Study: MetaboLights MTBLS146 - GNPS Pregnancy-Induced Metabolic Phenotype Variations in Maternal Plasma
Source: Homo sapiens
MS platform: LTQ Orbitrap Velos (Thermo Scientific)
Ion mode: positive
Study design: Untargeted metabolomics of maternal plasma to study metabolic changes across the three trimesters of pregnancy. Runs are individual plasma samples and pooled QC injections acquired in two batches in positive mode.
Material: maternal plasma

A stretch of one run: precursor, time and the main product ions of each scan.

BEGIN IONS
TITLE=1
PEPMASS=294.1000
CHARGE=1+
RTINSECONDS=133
160.0577 100
161.0453 74
132.0929 19
248.1423 10
133.1165 10
247.1296 6
END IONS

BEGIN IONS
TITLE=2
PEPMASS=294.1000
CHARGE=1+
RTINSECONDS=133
160.0941 100
161.0387 59
132.0706 17
248.1319 9
133.0622 9
247.1380 8
END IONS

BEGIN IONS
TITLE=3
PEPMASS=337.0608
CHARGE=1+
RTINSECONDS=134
203.0958 100
247.1215 88
204.0428 67
217.0969 65
279.1283 60
175.1046 24
233.1008 19
291.1359 11
293.1388 11
221.1313 11
275.1329 7
132.0750 7
138.1185 7
END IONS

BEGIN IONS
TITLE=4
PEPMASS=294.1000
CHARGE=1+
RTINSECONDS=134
160.0567 100
161.0470 79
132.0922 19
248.1381 12
133.1269 11
247.1200 6
END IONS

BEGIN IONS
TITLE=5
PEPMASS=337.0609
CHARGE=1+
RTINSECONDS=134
203.0876 100
247.1003 89
204.0109 68
279.1134 64
217.0742 64
175.0783 24
233.0761 21
293.1326 12
221.0901 11
291.1070 11
138.0845 7
132.0465 6
275.1142 6
146.0366 5
END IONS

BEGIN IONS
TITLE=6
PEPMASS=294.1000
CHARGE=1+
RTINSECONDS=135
160.0655 100
161.0416 84
132.0900 17
248.1265 14
133.0690 10
247.1421 7
END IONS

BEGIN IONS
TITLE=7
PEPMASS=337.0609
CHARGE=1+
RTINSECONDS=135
203.0893 100
247.0909 88
204.0176 68
217.0652 67
279.1255 60
175.0631 24
233.0793 20
293.1110 12
291.1155 11
221.0802 10
138.0988 7
132.0377 7
275.1024 7
146.0549 4
END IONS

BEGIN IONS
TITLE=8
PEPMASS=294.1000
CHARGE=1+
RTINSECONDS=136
160.0665 100
161.0629 65
132.1370 17
248.1659 10
133.1188 9
247.1284 7
END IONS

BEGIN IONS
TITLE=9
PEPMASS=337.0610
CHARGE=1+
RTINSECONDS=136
203.1024 100
247.0757 91
203.9954 69
217.0974 66
279.1089 62
175.0589 22
233.0523 19
221.0728 12
291.0822 12
293.1392 12
275.1472 8
132.0214 7
138.0858 7
178.0280 4
146.0436 4
END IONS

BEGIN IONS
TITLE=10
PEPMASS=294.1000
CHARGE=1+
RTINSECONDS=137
160.1069 100
161.0597 61
132.0557 17
248.1476 9
247.1457 8
133.0778 7
END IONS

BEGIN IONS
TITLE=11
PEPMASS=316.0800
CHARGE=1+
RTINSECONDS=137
239.1700 100
271.1635 33
211.1520 28
253.2190 28
154.1669 23
195.1314 16
156.1671 15
225.1710 15
258.1500 12
181.2080 11
213.1711 9
207.1451 9
168.1658 8
255.1948 8
183.0982 8
199.1451 5
124.1612 4
END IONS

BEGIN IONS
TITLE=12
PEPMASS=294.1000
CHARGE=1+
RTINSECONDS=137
160.0982 100
161.0969 61
132.1080 18
248.1772 10
247.1624 8
133.1111 7
END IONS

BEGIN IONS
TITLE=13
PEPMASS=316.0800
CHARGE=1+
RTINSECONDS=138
239.1729 100
271.1663 32
211.1347 30
253.2102 29
154.1618 23
195.1505 18
156.1647 17
225.1832 15
258.1643 11
255.2318 10
213.1708 9
207.1256 8
168.1654 7
183.0830 7
199.1426 4
166.2179 4
240.1860 4
END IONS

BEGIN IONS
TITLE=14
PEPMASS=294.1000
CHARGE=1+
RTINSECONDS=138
160.1145 100
161.0803 48
132.0969 17
247.1675 7
248.1359 6
133.1010 6
END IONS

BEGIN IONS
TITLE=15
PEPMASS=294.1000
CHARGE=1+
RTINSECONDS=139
160.0541 100
161.0530 62
132.0773 18
248.1208 8
247.1353 8
133.0617 8
END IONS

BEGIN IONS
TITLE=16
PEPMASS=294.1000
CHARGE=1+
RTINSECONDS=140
160.0677 100
161.0558 73
132.0833 18
248.1226 12
133.0838 9
247.0994 7
END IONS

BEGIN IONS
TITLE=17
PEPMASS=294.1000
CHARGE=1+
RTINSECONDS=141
160.0917 100
161.0633 58
132.1077 18
248.1699 8
133.1057 8
247.1429 8
END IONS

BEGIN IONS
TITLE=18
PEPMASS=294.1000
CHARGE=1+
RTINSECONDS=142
160.1075 100
161.0828 76
132.1380 19
248.1633 12
133.1337 10
247.1758 7
END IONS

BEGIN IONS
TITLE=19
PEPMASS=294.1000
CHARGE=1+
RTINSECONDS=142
160.0799 100
161.0507 54
132.0895 17
248.1132 9
247.1304 7
133.0783 7
END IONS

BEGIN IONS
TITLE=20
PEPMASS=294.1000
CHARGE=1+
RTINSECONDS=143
160.0685 100
161.0244 75
132.0796 17
248.1520 13
133.0568 8
247.1164 7
END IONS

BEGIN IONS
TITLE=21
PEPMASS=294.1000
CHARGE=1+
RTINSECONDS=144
160.0773 100
161.0881 65
132.1070 18
248.1829 10
247.1494 8
END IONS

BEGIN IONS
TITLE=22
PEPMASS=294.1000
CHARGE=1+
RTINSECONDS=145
160.0679 100
161.0577 73
132.0766 18
133.0741 11
248.1120 10
247.1120 7
END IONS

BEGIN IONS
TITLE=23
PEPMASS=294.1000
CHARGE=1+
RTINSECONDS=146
160.0966 100
161.0636 65
132.1000 18
248.1581 11
133.1214 8
247.1505 8
END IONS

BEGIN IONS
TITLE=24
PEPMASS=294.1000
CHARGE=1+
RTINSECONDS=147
160.0531 100
161.0736 60
132.0659 17
248.1352 10
133.0912 8
247.0772 7
END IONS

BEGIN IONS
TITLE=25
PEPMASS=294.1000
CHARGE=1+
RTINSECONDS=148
160.0771 100
161.0464 51
132.0732 17
248.0859 8
247.1161 8
133.0722 7
END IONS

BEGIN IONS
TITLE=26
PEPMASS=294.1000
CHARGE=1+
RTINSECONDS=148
160.1166 100
161.0936 51
132.1304 17
248.1591 8
133.1313 7
247.1751 7
END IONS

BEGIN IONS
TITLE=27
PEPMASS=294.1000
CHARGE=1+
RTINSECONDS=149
160.0520 100
161.0618 63
132.1053 18
248.1248 10
133.0973 8
247.1824 8
END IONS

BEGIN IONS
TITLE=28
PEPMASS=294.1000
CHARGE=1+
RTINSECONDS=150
160.0681 100
161.0325 54
132.0760 16
247.1404 8
248.1147 8
133.0690 7
END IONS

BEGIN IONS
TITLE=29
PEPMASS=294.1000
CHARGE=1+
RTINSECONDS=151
160.1315 100
161.0942 61
132.1374 16
248.1516 9
133.1290 8
247.1643 7
END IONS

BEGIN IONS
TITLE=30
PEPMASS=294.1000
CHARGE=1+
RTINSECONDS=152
160.0576 100
161.0506 63
132.0825 19
248.1055 11
133.0678 8
247.1537 8
END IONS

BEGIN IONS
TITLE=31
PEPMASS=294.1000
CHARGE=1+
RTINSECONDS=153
160.0851 100
161.0362 63
132.0752 19
248.1172 10
247.1008 8
133.0765 8
END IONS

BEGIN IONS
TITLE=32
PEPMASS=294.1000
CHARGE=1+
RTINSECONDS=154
160.0747 100
161.0671 57
132.0986 18
248.1850 9
133.1268 8
247.1235 7
END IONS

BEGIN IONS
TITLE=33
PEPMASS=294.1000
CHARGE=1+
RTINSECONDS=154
160.0649 100
161.0552 49
132.0583 16
247.1386 7
248.0969 7
133.0892 6
END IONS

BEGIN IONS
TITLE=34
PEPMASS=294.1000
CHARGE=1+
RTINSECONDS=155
160.1044 100
161.0789 74
132.1029 19
248.1473 11
133.1190 8
247.1503 6
END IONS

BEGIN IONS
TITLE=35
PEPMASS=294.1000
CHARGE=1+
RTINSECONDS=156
160.0607 100
161.0481 51
132.0859 17
247.1219 8
248.1010 8
133.0877 6
END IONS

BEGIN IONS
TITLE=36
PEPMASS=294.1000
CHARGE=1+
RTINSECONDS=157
160.0746 100
161.0561 73
132.0745 16
248.0869 12
133.0791 9
247.1359 6
END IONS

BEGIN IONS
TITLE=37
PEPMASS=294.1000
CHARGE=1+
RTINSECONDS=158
160.1054 100
161.0655 73
132.1077 18
248.1209 11
133.1157 9
247.1198 7
END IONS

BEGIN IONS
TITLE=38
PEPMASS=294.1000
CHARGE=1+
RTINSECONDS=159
160.0791 100
161.0494 60
132.1083 18
248.1503 9
133.1071 8
247.1823 6
END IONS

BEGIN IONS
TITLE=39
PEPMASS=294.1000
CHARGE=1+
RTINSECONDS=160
160.0810 100
161.0781 67
132.1145 16
248.1702 12
133.1170 9
247.1486 6
END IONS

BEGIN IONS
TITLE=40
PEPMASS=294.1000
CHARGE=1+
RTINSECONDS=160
160.0708 100
161.0471 62
132.0755 18
248.1628 10
133.0973 8
247.1337 7
END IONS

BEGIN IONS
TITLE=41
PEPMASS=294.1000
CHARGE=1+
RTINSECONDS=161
160.0695 100
161.0648 61
132.0918 18
248.1703 10
133.0919 8
247.1229 8
END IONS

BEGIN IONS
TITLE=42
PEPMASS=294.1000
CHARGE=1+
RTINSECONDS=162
160.0723 100
161.0790 73
132.1289 19
248.2144 11
133.1004 9
247.1633 7
END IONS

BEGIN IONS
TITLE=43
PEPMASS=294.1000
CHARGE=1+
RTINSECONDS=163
160.0940 100
161.0673 79
132.0936 17
248.1387 12
133.1086 11
247.1289 7
END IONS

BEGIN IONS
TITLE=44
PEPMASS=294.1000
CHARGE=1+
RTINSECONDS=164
160.0578 100
161.0708 55
132.0949 18
248.0981 9
247.1335 8
133.0799 7
END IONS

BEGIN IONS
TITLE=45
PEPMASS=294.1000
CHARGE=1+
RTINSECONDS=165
160.0682 100
161.0693 54
132.0895 17
248.1617 10
247.1592 7
133.0928 7
END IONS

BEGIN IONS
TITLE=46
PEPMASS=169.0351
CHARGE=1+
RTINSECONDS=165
141.0030 100
152.0132 38
151.0542 14
126.0329 7
125.1122 5
142.0042 5
END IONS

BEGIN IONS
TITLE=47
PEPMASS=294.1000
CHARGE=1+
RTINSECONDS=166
160.0845 100
161.0644 56
132.1139 19
248.1553 9
133.0856 8
247.1622 7
END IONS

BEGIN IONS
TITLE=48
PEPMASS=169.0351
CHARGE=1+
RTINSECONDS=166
141.0973 100
152.0683 43
151.1375 13
126.1211 7
123.1453 4
END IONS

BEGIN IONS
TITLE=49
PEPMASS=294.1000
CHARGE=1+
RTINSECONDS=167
160.1057 100
161.0819 67
132.1145 17
133.1211 10
248.1524 9
247.1416 6
END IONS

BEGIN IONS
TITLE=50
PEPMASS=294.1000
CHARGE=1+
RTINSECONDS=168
160.0958 100
161.0829 67
132.1000 19
248.1633 10
133.0977 9
247.1790 6
END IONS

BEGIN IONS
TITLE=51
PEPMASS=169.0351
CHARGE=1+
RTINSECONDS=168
141.0099 100
152.0027 36
151.0602 11
126.0099 8
123.0979 6
END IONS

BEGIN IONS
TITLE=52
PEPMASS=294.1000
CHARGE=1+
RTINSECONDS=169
160.0847 100
161.0678 75
132.1030 17
248.1633 12
133.1009 10
247.1796 7
END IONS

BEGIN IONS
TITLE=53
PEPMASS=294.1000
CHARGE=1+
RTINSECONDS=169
160.0670 100
161.0665 64
132.1156 18
248.1523 10
133.1178 8
247.1217 7
END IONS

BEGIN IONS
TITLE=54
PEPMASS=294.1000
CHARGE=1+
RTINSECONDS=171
160.0749 100
161.0527 74
132.0696 18
248.1554 12
133.0612 9
247.1432 7
END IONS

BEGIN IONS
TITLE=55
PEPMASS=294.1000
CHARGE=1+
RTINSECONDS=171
160.0847 100
161.0418 68
132.0459 18
248.1050 11
133.0982 9
247.0884 7
END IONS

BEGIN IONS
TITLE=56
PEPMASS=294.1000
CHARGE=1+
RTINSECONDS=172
160.0934 100
161.0765 66
132.0947 19
248.1374 10
133.1026 9
247.1369 7
END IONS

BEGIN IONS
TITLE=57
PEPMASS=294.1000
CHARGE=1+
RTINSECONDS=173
160.0710 100
161.0595 59
132.0766 17
248.1449 9
133.0831 8
247.1047 7
END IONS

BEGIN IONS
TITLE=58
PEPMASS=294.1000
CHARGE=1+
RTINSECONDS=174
160.0889 100
161.0750 71
132.0994 17
248.1685 11
133.0832 9
247.1559 8
END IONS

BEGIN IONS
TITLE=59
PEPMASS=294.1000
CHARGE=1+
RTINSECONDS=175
160.0619 100
161.0555 47
132.0842 18
248.1017 8
247.1353 8
133.0864 6
END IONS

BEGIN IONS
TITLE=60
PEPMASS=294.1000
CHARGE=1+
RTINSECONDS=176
160.0938 100
161.0800 73
132.1215 18
248.1533 12
133.1088 10
247.1725 6
END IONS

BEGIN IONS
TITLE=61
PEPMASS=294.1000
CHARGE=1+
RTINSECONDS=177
160.0758 100
161.0528 68
132.0875 18
248.1252 10
133.0808 9
247.1384 7
END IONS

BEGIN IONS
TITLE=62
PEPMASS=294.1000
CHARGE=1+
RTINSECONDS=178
160.0703 100
161.0546 63
132.0772 18
248.1182 10
133.0895 8
247.1260 7
END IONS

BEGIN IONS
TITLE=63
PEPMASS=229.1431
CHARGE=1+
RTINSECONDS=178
211.1632 100
147.0892 51
129.1014 39
142.1262 30
193.1111 14
111.1240 9
141.0825 5
END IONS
